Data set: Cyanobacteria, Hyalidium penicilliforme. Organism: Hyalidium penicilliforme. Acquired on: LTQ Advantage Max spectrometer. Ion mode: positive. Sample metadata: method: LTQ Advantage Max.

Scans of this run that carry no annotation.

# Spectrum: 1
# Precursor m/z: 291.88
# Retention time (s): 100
mass | intensity
215.63 | 100
230.07 | 10
231.22 | 9
232.01 | 19
247.66 | 10
265.61 | 9
268.62 | 100
275.94 | 37
286.47 | 26
291.48 | 10

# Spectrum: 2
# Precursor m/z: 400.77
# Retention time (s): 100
mass | intensity
244.85 | 24
304.62 | 13
334.43 | 7
364.89 | 57
377.67 | 100
381.78 | 7
382.59 | 16
390.50 | 10
395.53 | 9
400.45 | 12

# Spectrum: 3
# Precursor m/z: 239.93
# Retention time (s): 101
mass | intensity
208.00 | 4
211.68 | 3
216.05 | 4
216.73 | 18
221.88 | 16
225.64 | 100
228.07 | 3
229.61 | 10
234.40 | 25
239.82 | 9

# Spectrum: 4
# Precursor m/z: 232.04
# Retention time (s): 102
mass | intensity
129.88 | 37
189.88 | 57
200.02 | 28
203.87 | 91
208.57 | 38
213.92 | 48
217.57 | 98
221.48 | 52
226.67 | 37
231.70 | 100

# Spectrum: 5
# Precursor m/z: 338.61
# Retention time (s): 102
mass | intensity
262.97 | 39
307.30 | 23
309.64 | 38
314.63 | 100
316.13 | 21
319.84 | 23
327.51 | 23
332.10 | 54
332.73 | 47
333.68 | 20

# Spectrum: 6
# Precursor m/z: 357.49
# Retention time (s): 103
mass | intensity
223.12 | 5
224.13 | 8
225.07 | 7
254.10 | 100
255.05 | 16
268.08 | 8
286.00 | 10
298.04 | 15
339.05 | 5
341.88 | 7

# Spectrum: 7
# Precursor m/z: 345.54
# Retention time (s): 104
mass | intensity
264.14 | 29
268.61 | 40
284.19 | 35
284.99 | 33
286.27 | 35
313.05 | 27
316.53 | 40
321.77 | 80
330.63 | 100
339.45 | 29

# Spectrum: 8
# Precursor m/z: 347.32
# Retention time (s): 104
mass | intensity
252.69 | 35
287.73 | 25
288.42 | 23
303.20 | 69
308.49 | 86
322.89 | 27
323.66 | 100
328.96 | 86
332.67 | 53
341.01 | 32

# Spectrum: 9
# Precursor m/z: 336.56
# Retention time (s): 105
mass | intensity
312.03 | 53
312.70 | 100
314.33 | 26
317.37 | 34
318.08 | 19
318.89 | 20
321.70 | 20
324.37 | 24
330.48 | 47
331.40 | 32

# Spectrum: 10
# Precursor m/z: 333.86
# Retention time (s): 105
mass | intensity
230.15 | 28
257.71 | 37
274.05 | 38
275.53 | 100
300.14 | 37
303.08 | 47
310.48 | 90
312.17 | 25
315.50 | 70
319.72 | 29

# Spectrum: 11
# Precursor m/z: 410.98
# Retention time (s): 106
mass | intensity
244.91 | 33
249.07 | 8
274.85 | 5
304.57 | 32
334.84 | 9
364.84 | 100
382.29 | 9
387.69 | 13
392.40 | 9
396.70 | 7

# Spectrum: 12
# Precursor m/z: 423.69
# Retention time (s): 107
mass | intensity
361.83 | 34
363.81 | 30
367.45 | 31
399.80 | 100
400.86 | 56
404.61 | 50
405.27 | 74
408.60 | 85
409.57 | 48
416.34 | 35

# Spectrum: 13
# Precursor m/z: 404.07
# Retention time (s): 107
mass | intensity
365.87 | 23
367.84 | 18
379.84 | 35
380.61 | 100
382.53 | 10
383.71 | 14
385.37 | 23
389.75 | 11
397.85 | 13
398.59 | 12

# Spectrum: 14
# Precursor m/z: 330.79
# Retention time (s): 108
mass | intensity
237.09 | 53
254.40 | 41
270.76 | 26
307.66 | 100
312.27 | 39
312.93 | 30
315.77 | 21
316.62 | 36
319.63 | 25
325.21 | 65

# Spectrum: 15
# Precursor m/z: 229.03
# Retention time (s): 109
mass | intensity
115.93 | 52
134.82 | 82
142.11 | 9
142.95 | 17
152.63 | 61
183.00 | 7
205.74 | 19
210.82 | 22
214.68 | 100
223.68 | 10

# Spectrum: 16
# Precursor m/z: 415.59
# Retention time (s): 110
mass | intensity
245.08 | 14
339.67 | 16
354.66 | 45
378.89 | 24
391.45 | 100
392.60 | 26
396.61 | 30
397.33 | 24
399.91 | 15
400.82 | 25

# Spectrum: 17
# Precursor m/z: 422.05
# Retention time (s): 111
mass | intensity
366.99 | 9
367.62 | 13
378.15 | 14
396.73 | 12
397.75 | 12
398.70 | 100
403.52 | 29
407.40 | 59
415.56 | 10
416.55 | 12

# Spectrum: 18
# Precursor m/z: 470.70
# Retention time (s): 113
mass | intensity
369.83 | 1
445.99 | 33
446.62 | 100
447.60 | 83
448.57 | 1
460.85 | 2
462.69 | 31
464.09 | 20
465.29 | 4
470.30 | 1

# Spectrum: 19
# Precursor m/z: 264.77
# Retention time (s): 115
mass | intensity
183.79 | 36
191.97 | 14
204.79 | 25
206.84 | 16
233.03 | 21
241.00 | 14
241.68 | 100
246.04 | 74
247.01 | 34
255.54 | 39

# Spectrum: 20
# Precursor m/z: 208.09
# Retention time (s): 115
mass | intensity
102.91 | 4
121.02 | 2
130.82 | 36
143.93 | 6
147.98 | 100
148.84 | 25
162.92 | 2
184.74 | 3
190.05 | 3
202.64 | 10

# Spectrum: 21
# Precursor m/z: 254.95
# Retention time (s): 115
mass | intensity
209.16 | 26
227.07 | 9
230.51 | 16
231.68 | 100
234.78 | 7
237.04 | 13
240.19 | 7
242.95 | 7
245.81 | 12
254.92 | 8

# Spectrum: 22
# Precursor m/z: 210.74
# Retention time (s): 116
mass | intensity
132.77 | 32
178.09 | 28
179.07 | 29
179.94 | 31
182.32 | 29
193.00 | 100
196.82 | 41
198.86 | 73
200.59 | 54
210.49 | 76

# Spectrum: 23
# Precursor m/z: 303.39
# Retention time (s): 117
mass | intensity
200.01 | 4
214.14 | 2
215.07 | 7
232.09 | 3
244.05 | 100
245.10 | 13
285.05 | 4
287.94 | 13
288.97 | 7
289.70 | 11

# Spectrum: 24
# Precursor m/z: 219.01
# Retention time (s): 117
mass | intensity
124.79 | 27
142.03 | 13
142.75 | 100
172.92 | 4
176.88 | 2
190.83 | 5
195.73 | 14
200.92 | 4
213.53 | 37
218.65 | 2

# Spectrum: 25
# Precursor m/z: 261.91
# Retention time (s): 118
mass | intensity
131.80 | 33
132.98 | 36
201.80 | 31
216.05 | 34
231.08 | 19
231.80 | 24
238.71 | 42
243.87 | 100
245.10 | 26
247.55 | 26

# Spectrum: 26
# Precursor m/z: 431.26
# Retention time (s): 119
mass | intensity
362.50 | 33
407.53 | 100
408.55 | 30
410.68 | 12
412.07 | 15
413.00 | 17
416.55 | 15
423.61 | 10
424.93 | 49
426.51 | 9

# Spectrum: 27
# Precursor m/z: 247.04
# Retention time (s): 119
mass | intensity
117.77 | 5
200.96 | 8
217.99 | 3
218.90 | 5
223.63 | 100
224.63 | 6
228.80 | 14
230.12 | 4
238.39 | 3
241.23 | 33

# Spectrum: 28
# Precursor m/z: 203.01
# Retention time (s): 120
mass | intensity
59.94 | 6
85.94 | 6
131.89 | 18
143.98 | 9
156.92 | 43
174.76 | 100
184.89 | 23
190.54 | 8
192.37 | 54
202.80 | 5

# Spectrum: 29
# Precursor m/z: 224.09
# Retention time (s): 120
mass | intensity
163.96 | 6
164.80 | 14
178.06 | 13
179.00 | 9
192.02 | 15
200.66 | 31
206.01 | 19
215.83 | 7
216.57 | 6
218.50 | 100

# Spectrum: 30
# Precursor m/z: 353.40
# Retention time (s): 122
mass | intensity
276.28 | 16
292.58 | 17
329.66 | 100
330.62 | 59
335.09 | 42
338.41 | 31
342.35 | 16
346.79 | 26
347.42 | 40
348.08 | 25

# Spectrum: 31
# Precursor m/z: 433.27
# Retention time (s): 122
mass | intensity
382.95 | 12
391.05 | 12
396.65 | 11
409.62 | 100
410.67 | 18
414.42 | 13
415.11 | 26
415.85 | 14
426.53 | 14
427.22 | 16

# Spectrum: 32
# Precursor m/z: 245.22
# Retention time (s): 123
mass | intensity
157.97 | 6
199.00 | 58
200.00 | 6
221.62 | 100
222.79 | 58
226.86 | 6
230.26 | 11
238.58 | 8
239.40 | 28
240.41 | 11

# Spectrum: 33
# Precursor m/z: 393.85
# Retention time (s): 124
mass | intensity
244.20 | 5
369.57 | 90
370.66 | 100
379.68 | 4
384.21 | 4
384.92 | 3
385.69 | 8
386.36 | 14
387.23 | 64
388.24 | 31

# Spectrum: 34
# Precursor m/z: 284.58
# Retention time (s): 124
mass | intensity
208.85 | 19
234.95 | 100
252.03 | 23
253.05 | 23
255.23 | 24
256.81 | 34
260.70 | 28
266.14 | 46
267.17 | 29
274.67 | 22

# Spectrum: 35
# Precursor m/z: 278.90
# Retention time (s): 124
mass | intensity
204.75 | 100
218.75 | 27
232.89 | 41
234.82 | 19
247.05 | 26
251.00 | 23
255.52 | 53
260.88 | 67
273.13 | 29
278.71 | 46

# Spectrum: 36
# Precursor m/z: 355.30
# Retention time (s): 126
mass | intensity
284.89 | 17
294.62 | 18
296.37 | 16
326.10 | 18
326.79 | 13
331.69 | 100
336.55 | 27
339.25 | 14
340.61 | 20
349.23 | 14

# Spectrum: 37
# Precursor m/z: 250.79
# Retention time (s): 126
mass | intensity
164.81 | 37
174.79 | 43
190.83 | 73
214.96 | 27
227.80 | 100
232.29 | 40
233.08 | 100
245.52 | 57
248.08 | 35
250.56 | 29

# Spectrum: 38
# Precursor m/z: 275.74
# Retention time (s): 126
mass | intensity
216.08 | 36
230.03 | 89
237.95 | 70
239.92 | 100
243.24 | 39
246.70 | 85
247.67 | 57
252.69 | 59
258.11 | 71
263.90 | 43

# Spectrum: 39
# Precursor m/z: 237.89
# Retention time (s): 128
mass | intensity
178.01 | 54
191.86 | 53
192.88 | 100
205.84 | 41
214.69 | 38
220.08 | 23
223.70 | 87
232.49 | 89
235.00 | 31
237.60 | 19

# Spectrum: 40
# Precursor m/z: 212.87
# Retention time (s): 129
mass | intensity
115.79 | 21
177.07 | 28
185.07 | 28
194.92 | 100
196.09 | 24
198.05 | 34
200.11 | 22
202.70 | 60
207.40 | 26
212.69 | 65

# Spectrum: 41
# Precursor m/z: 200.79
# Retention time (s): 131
mass | intensity
107.98 | 90
154.97 | 63
168.09 | 71
168.98 | 55
172.96 | 54
182.94 | 100
184.10 | 80
186.87 | 60
190.57 | 56
200.71 | 90

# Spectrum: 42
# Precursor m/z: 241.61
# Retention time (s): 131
mass | intensity
168.98 | 20
174.56 | 26
180.90 | 23
209.08 | 26
212.88 | 21
223.04 | 100
224.14 | 60
229.74 | 37
230.73 | 53
231.54 | 82

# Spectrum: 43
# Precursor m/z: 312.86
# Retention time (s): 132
mass | intensity
204.82 | 2
213.76 | 2
289.70 | 100
294.91 | 2
306.27 | 12
307.24 | 95
309.69 | 1
312.78 | 5

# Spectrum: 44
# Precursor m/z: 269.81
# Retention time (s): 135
mass | intensity
205.75 | 23
210.12 | 24
227.52 | 22
238.10 | 22
246.84 | 100
249.79 | 28
252.16 | 40
260.87 | 22
267.30 | 42
269.68 | 35

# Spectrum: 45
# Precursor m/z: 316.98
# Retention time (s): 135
mass | intensity
222.93 | 6
240.53 | 9
293.08 | 11
293.69 | 100
298.83 | 3
302.91 | 3
308.84 | 3
310.62 | 34
311.41 | 92
317.02 | 5

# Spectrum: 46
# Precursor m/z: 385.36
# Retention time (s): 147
mass | intensity
271.63 | 39
356.57 | 100
358.19 | 48
361.56 | 94
362.67 | 57
366.90 | 93
367.61 | 42
368.37 | 59
370.68 | 52
382.43 | 51

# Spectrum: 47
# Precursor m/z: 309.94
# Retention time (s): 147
mass | intensity
252.11 | 11
263.93 | 33
286.34 | 23
286.97 | 12
291.05 | 12
292.08 | 25
295.95 | 12
303.51 | 13
304.54 | 16
309.61 | 100

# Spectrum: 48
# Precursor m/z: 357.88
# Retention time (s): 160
mass | intensity
243.85 | 15
253.36 | 15
254.18 | 69
255.13 | 17
281.36 | 29
334.54 | 100
339.85 | 50
346.10 | 13
352.51 | 25
357.70 | 28

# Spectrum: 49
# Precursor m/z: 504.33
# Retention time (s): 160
mass | intensity
431.86 | 12
445.19 | 11
467.86 | 20
479.96 | 35
480.75 | 100
485.38 | 15
486.06 | 21
495.49 | 13
497.58 | 12
498.31 | 11

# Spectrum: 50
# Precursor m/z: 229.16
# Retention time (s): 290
mass | intensity
104.91 | 21
107.83 | 22
115.95 | 25
130.13 | 29
134.83 | 46
150.82 | 100
152.71 | 46
158.73 | 32
210.69 | 26
214.99 | 24

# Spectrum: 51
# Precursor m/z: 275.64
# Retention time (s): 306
mass | intensity
123.23 | 10
174.05 | 10
187.97 | 12
215.87 | 10
229.14 | 9
238.07 | 54
240.10 | 100
243.05 | 9
257.07 | 38
257.98 | 20

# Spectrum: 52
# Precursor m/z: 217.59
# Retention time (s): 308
mass | intensity
104.86 | 65
111.81 | 37
129.92 | 58
154.95 | 100
160.65 | 32
171.95 | 86
189.02 | 34
190.08 | 54
194.74 | 78
202.76 | 44

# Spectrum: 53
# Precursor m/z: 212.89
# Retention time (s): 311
mass | intensity
94.96 | 9
110.83 | 8
139.14 | 11
153.28 | 8
157.12 | 10
159.10 | 15
163.06 | 11
167.01 | 17
177.11 | 17
195.13 | 100

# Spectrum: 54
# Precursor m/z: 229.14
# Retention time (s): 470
mass | intensity
80.70 | 18
104.92 | 27
107.83 | 37
115.88 | 19
134.59 | 19
150.93 | 100
152.66 | 22
172.82 | 48
184.17 | 17
210.93 | 42

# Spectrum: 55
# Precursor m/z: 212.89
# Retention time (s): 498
mass | intensity
94.90 | 6
118.82 | 4
149.00 | 7
159.17 | 4
169.03 | 4
171.15 | 4
177.08 | 12
181.17 | 4
195.12 | 100
199.47 | 11

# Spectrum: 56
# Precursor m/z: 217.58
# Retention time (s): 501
mass | intensity
111.87 | 61
129.89 | 99
154.96 | 68
157.16 | 45
173.01 | 76
190.04 | 65
194.87 | 42
198.95 | 100
203.11 | 67
214.66 | 53

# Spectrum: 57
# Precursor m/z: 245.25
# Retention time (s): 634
mass | intensity
99.76 | 35
148.94 | 24
150.84 | 100
168.21 | 22
168.82 | 29
171.14 | 24
186.15 | 18
199.18 | 31
203.08 | 15
226.85 | 64

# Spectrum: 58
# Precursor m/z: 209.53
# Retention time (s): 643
mass | intensity
108.96 | 34
122.94 | 12
126.89 | 100
128.03 | 13
134.84 | 13
139.00 | 23
149.02 | 27
152.46 | 17
166.95 | 21
190.99 | 43

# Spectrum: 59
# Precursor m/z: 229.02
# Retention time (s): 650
mass | intensity
107.84 | 100
129.97 | 37
150.96 | 49
169.02 | 34
183.28 | 26
184.10 | 51
186.99 | 35
199.03 | 31
201.01 | 28
211.10 | 54

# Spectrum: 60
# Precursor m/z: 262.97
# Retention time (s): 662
mass | intensity
200.13 | 35
207.17 | 25
227.24 | 18
234.37 | 34
235.29 | 34
240.26 | 27
242.59 | 28
245.25 | 100
248.26 | 33
259.31 | 32

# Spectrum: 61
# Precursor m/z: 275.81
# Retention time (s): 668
mass | intensity
195.12 | 34
202.08 | 17
238.01 | 86
239.76 | 100
240.71 | 14
244.88 | 11
247.91 | 13
252.99 | 20
258.21 | 32
272.78 | 10

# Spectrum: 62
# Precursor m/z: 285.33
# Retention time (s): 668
mass | intensity
152.80 | 17
154.98 | 16
222.87 | 67
234.08 | 17
239.02 | 19
253.12 | 70
267.12 | 100
268.18 | 16
270.81 | 21
275.71 | 17

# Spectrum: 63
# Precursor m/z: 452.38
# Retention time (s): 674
mass | intensity
280.16 | 33
281.20 | 4
420.24 | 100
421.37 | 19
434.06 | 2

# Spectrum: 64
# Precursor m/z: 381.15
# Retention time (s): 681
mass | intensity
205.05 | 6
219.05 | 3
232.78 | 8
281.00 | 3
313.07 | 8
317.21 | 6
331.14 | 24
345.08 | 12
363.13 | 100
364.11 | 3

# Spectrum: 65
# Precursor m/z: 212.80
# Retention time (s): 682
mass | intensity
148.99 | 12
152.90 | 6
154.73 | 3
159.09 | 6
170.93 | 3
176.92 | 15
185.03 | 4
194.99 | 100
197.85 | 3
212.76 | 3

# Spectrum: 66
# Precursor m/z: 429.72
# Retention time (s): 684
mass | intensity
215.14 | 30
356.14 | 22
358.68 | 25
383.94 | 26
393.10 | 23
397.24 | 96
411.27 | 88
412.12 | 100
414.10 | 60
420.66 | 35

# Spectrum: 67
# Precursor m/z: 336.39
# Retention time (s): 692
mass | intensity
183.95 | 53
197.90 | 18
277.14 | 15
290.15 | 10
297.13 | 10
301.02 | 11
303.99 | 100
304.97 | 9
318.03 | 35
319.08 | 15

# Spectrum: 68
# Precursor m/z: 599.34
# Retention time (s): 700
mass | intensity
187.99 | 12
373.19 | 37
567.25 | 100

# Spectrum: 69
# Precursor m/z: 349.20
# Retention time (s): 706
mass | intensity
193.12 | 8
206.99 | 5
233.02 | 25
251.22 | 16
273.15 | 6
279.04 | 60
313.24 | 6
317.20 | 11
331.09 | 100
332.04 | 7

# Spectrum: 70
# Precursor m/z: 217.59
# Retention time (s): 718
mass | intensity
104.80 | 78
114.21 | 32
129.93 | 100
147.95 | 47
155.03 | 39
161.05 | 30
185.95 | 72
189.85 | 95
198.78 | 46
203.23 | 80

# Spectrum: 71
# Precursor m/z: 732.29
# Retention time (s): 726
mass | intensity
335.15 | 12
506.11 | 72
605.10 | 5
682.33 | 2
700.45 | 100
714.33 | 1

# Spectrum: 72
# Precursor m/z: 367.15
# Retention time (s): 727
mass | intensity
137.90 | 19
169.98 | 40
171.00 | 4
226.83 | 15
284.19 | 3
327.75 | 15
341.64 | 71
343.81 | 5
350.79 | 100
357.44 | 9

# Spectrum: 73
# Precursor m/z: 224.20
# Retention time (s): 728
mass | intensity
83.86 | 21
116.83 | 10
165.30 | 25
165.98 | 100
167.83 | 26
181.05 | 12
196.15 | 13
200.60 | 26
206.01 | 52
208.09 | 18

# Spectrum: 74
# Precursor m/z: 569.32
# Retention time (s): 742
mass | intensity
313.06 | 50
314.10 | 9
370.13 | 40
440.14 | 9
469.29 | 100
470.28 | 23
479.22 | 72
480.23 | 19
497.31 | 11
551.09 | 10

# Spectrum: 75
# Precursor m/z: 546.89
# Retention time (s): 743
mass | intensity
285.75 | 66
309.35 | 100
361.88 | 75
410.87 | 61
443.39 | 61
479.83 | 66
513.20 | 71
528.26 | 80
528.89 | 93
531.30 | 85

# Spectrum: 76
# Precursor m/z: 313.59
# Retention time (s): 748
mass | intensity
204.80 | 100
238.42 | 21
270.88 | 23
277.16 | 21
281.17 | 37
285.07 | 20
294.99 | 61
296.06 | 36
297.05 | 24
304.84 | 26

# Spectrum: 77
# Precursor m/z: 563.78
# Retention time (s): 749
mass | intensity
360.53 | 70
406.94 | 56
428.05 | 49
445.17 | 71
516.99 | 59
527.05 | 100
531.13 | 81
535.60 | 92
536.47 | 55
544.89 | 53

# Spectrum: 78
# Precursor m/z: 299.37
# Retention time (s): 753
mass | intensity
197.08 | 21
218.76 | 23
243.09 | 24
253.02 | 32
263.24 | 42
267.04 | 62
271.08 | 25
281.18 | 100
282.16 | 29
290.88 | 62

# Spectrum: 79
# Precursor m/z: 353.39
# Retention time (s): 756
mass | intensity
158.94 | 4
195.05 | 19
235.04 | 34
236.08 | 4
253.06 | 15
254.14 | 4
307.04 | 6
317.15 | 6
335.10 | 100
336.20 | 16

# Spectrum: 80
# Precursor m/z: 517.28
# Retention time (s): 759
mass | intensity
150.02 | 19
183.70 | 16
414.49 | 25
420.04 | 14
425.61 | 15
428.43 | 100
429.27 | 17
484.94 | 12
496.91 | 21
503.06 | 68

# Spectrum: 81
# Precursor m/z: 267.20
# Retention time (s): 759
mass | intensity
154.71 | 47
168.97 | 18
194.95 | 15
204.94 | 33
209.05 | 17
210.91 | 33
220.99 | 13
235.10 | 86
249.02 | 100
250.49 | 15

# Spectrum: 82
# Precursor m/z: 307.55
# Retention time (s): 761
mass | intensity
128.88 | 17
209.05 | 27
224.32 | 21
226.50 | 17
244.88 | 25
247.98 | 18
271.26 | 46
289.15 | 100
290.25 | 52
298.48 | 61

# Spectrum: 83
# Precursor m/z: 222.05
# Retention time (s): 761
mass | intensity
135.82 | 13
152.20 | 8
162.02 | 12
163.94 | 8
176.07 | 6
184.13 | 5
189.96 | 100
193.98 | 6
204.03 | 15
205.88 | 4

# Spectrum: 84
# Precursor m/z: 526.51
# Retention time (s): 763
mass | intensity
365.11 | 94
386.59 | 36
404.04 | 33
409.62 | 36
413.21 | 44
454.14 | 52
494.24 | 33
507.94 | 100
508.57 | 76
509.20 | 92

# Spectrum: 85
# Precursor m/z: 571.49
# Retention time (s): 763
mass | intensity
313.06 | 34
315.20 | 50
370.10 | 32
372.22 | 49
469.21 | 64
471.29 | 100
472.24 | 27
479.23 | 44
481.22 | 85
569.27 | 29

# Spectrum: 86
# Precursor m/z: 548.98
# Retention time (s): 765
mass | intensity
415.26 | 10
479.29 | 10
491.95 | 17
511.61 | 9
516.21 | 55
529.47 | 24
530.30 | 19
531.00 | 24
537.98 | 100
539.19 | 98

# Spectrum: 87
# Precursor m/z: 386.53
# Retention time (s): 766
mass | intensity
155.96 | 6
188.00 | 32
189.10 | 5
204.95 | 23
263.98 | 8
353.63 | 10
361.12 | 83
361.77 | 37
370.35 | 22
377.25 | 100

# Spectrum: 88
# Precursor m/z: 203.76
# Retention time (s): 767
mass | intensity
85.75 | 100
104.78 | 11
130.73 | 13
147.58 | 16
157.75 | 14
159.92 | 22
175.99 | 45
186.05 | 42
187.98 | 37
188.97 | 40

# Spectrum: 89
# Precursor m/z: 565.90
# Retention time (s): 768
mass | intensity
299.05 | 12
396.41 | 38
418.88 | 100
429.03 | 16
436.25 | 12
444.94 | 11
466.67 | 12
527.20 | 15
547.29 | 48
548.27 | 22

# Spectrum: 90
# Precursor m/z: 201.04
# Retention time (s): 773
mass | intensity
107.89 | 100
144.98 | 22
156.43 | 20
158.03 | 27
159.01 | 79
173.04 | 57
177.74 | 24
182.96 | 75
190.25 | 39
198.32 | 22

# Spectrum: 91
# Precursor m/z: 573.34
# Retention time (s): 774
mass | intensity
315.11 | 27
316.11 | 26
373.17 | 40
470.25 | 40
471.28 | 35
472.30 | 79
480.20 | 31
481.42 | 32
482.25 | 66
570.28 | 100

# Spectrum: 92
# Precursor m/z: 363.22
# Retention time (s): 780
mass | intensity
193.00 | 56
221.01 | 31
247.07 | 44
264.99 | 67
293.13 | 76
313.27 | 16
330.52 | 16
331.21 | 55
333.17 | 47
345.13 | 100

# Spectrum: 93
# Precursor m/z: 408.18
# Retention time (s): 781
mass | intensity
245.22 | 1
326.23 | 2
328.98 | 3
358.10 | 41
375.66 | 4
376.26 | 50
390.12 | 100
392.22 | 3

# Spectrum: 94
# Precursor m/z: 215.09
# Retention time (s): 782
mass | intensity
116.72 | 11
130.87 | 14
157.81 | 27
158.84 | 62
170.23 | 11
178.96 | 15
184.96 | 14
186.88 | 40
196.90 | 100
197.93 | 16

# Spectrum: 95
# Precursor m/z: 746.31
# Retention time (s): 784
mass | intensity
349.14 | 19
488.30 | 1
489.26 | 1
520.06 | 100
585.34 | 1
619.36 | 6
682.21 | 2
696.13 | 29
714.27 | 99
727.16 | 1

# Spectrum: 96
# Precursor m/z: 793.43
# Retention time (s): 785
mass | intensity
533.33 | 19
535.25 | 15
567.29 | 17
676.37 | 56
677.42 | 19
687.35 | 10
734.52 | 15
735.36 | 100
736.36 | 41
761.45 | 14

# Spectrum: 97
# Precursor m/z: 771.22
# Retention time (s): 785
mass | intensity
373.97 | 17
527.08 | 7
545.09 | 100
609.38 | 4
644.21 | 5
711.57 | 4
712.51 | 12
739.24 | 93
752.72 | 4
753.46 | 14

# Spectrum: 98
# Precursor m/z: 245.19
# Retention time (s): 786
mass | intensity
144.92 | 28
174.07 | 49
175.09 | 28
186.11 | 34
200.12 | 45
216.67 | 52
227.39 | 47
228.21 | 100
229.20 | 38
230.26 | 77

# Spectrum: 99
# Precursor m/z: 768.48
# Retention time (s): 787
mass | intensity
510.22 | 15
542.26 | 16
607.38 | 35
608.45 | 10
651.38 | 39
652.45 | 16
709.49 | 13
710.41 | 100
711.43 | 45
736.36 | 14

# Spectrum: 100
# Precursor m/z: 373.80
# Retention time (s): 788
mass | intensity
138.00 | 12
170.04 | 34
226.90 | 10
327.65 | 16
341.46 | 57
342.22 | 12
348.61 | 42
355.20 | 8
357.69 | 100
364.60 | 42

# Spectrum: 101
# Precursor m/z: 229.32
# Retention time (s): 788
mass | intensity
107.91 | 100
129.90 | 27
150.91 | 42
159.25 | 14
173.10 | 14
201.05 | 18
202.16 | 12
210.87 | 39
211.76 | 16
214.79 | 13

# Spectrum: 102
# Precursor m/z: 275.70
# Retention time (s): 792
mass | intensity
159.02 | 13
188.12 | 12
230.09 | 11
231.04 | 15
233.08 | 13
238.05 | 41
239.90 | 100
243.18 | 12
257.06 | 44
258.06 | 21

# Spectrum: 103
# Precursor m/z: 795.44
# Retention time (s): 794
mass | intensity
534.35 | 11
536.36 | 13
568.39 | 13
676.57 | 12
677.40 | 39
678.41 | 19
735.33 | 19
736.35 | 100
737.39 | 36
762.42 | 14

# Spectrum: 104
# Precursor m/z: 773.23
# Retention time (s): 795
mass | intensity
374.00 | 15
374.96 | 15
375.97 | 3
545.06 | 39
546.04 | 100
547.17 | 17
739.70 | 12
740.31 | 82
741.43 | 23
754.26 | 7

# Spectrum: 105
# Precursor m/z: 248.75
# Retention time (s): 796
mass | intensity
192.96 | 29
203.17 | 31
204.95 | 80
220.27 | 34
220.87 | 54
230.55 | 100
231.34 | 93
240.63 | 34
246.71 | 21
248.98 | 35

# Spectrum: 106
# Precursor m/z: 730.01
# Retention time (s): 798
mass | intensity
367.16 | 38
587.02 | 100
593.19 | 59
654.04 | 50
657.22 | 66
658.15 | 42
675.34 | 63
685.00 | 73
692.02 | 39
697.78 | 55

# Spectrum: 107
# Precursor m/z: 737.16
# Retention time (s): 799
mass | intensity
671.60 | 30
672.38 | 100
673.33 | 21

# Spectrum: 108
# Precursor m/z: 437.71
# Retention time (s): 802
mass | intensity
233.20 | 70
283.63 | 36
284.62 | 100
300.73 | 87
394.70 | 73
395.98 | 28
406.05 | 33
419.01 | 59
420.01 | 34
428.46 | 35

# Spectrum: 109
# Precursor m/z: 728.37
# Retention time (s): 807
mass | intensity
539.86 | 58
575.87 | 57
591.84 | 52
598.07 | 57
613.25 | 74
667.15 | 52
695.40 | 83
696.43 | 100
709.11 | 98
710.06 | 84

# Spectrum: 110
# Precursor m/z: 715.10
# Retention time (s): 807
mass | intensity
261.88 | 3
262.91 | 2
422.96 | 17
424.00 | 26
425.02 | 2
505.90 | 2
507.00 | 7
649.48 | 35
650.15 | 100
651.05 | 9

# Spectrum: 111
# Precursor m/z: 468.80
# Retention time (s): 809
mass | intensity
313.24 | 33
347.97 | 30
370.14 | 28
386.00 | 30
409.74 | 26
430.51 | 43
436.33 | 77
437.23 | 30
450.06 | 100
451.07 | 71

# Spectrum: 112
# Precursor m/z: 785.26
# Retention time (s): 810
mass | intensity
356.16 | 2
374.03 | 14
527.28 | 2
545.30 | 3
559.07 | 97
648.69 | 1
658.15 | 1
753.26 | 100
754.11 | 2
767.27 | 2

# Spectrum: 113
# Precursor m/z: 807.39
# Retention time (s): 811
mass | intensity
547.42 | 13
548.58 | 8
549.31 | 12
581.27 | 13
685.39 | 9
690.30 | 50
691.38 | 19
749.33 | 100
750.37 | 38
775.41 | 11

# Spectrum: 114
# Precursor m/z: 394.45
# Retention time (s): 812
mass | intensity
170.04 | 37
170.99 | 11
187.96 | 48
188.98 | 17
204.93 | 29
205.93 | 12
226.86 | 13
361.74 | 67
377.79 | 100
384.60 | 13

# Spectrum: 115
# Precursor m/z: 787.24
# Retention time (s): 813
mass | intensity
374.00 | 8
374.92 | 8
559.05 | 34
560.09 | 89
561.19 | 8
658.78 | 1
659.48 | 1
712.99 | 5
754.27 | 100
755.45 | 11

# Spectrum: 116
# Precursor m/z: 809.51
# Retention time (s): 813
mass | intensity
548.44 | 13
550.33 | 13
582.32 | 10
691.37 | 53
692.39 | 13
749.47 | 24
750.38 | 100
751.39 | 38
752.49 | 10
776.42 | 13

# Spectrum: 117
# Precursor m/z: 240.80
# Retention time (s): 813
mass | intensity
181.16 | 17
184.52 | 17
195.22 | 22
199.13 | 49
209.12 | 20
211.01 | 21
213.16 | 53
223.10 | 38
225.02 | 22
226.15 | 100

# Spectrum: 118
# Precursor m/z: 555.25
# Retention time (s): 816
mass | intensity
289.26 | 47
344.77 | 42
356.68 | 43
418.78 | 58
421.16 | 100
436.05 | 48
483.04 | 51
535.10 | 42
537.67 | 56
545.66 | 58
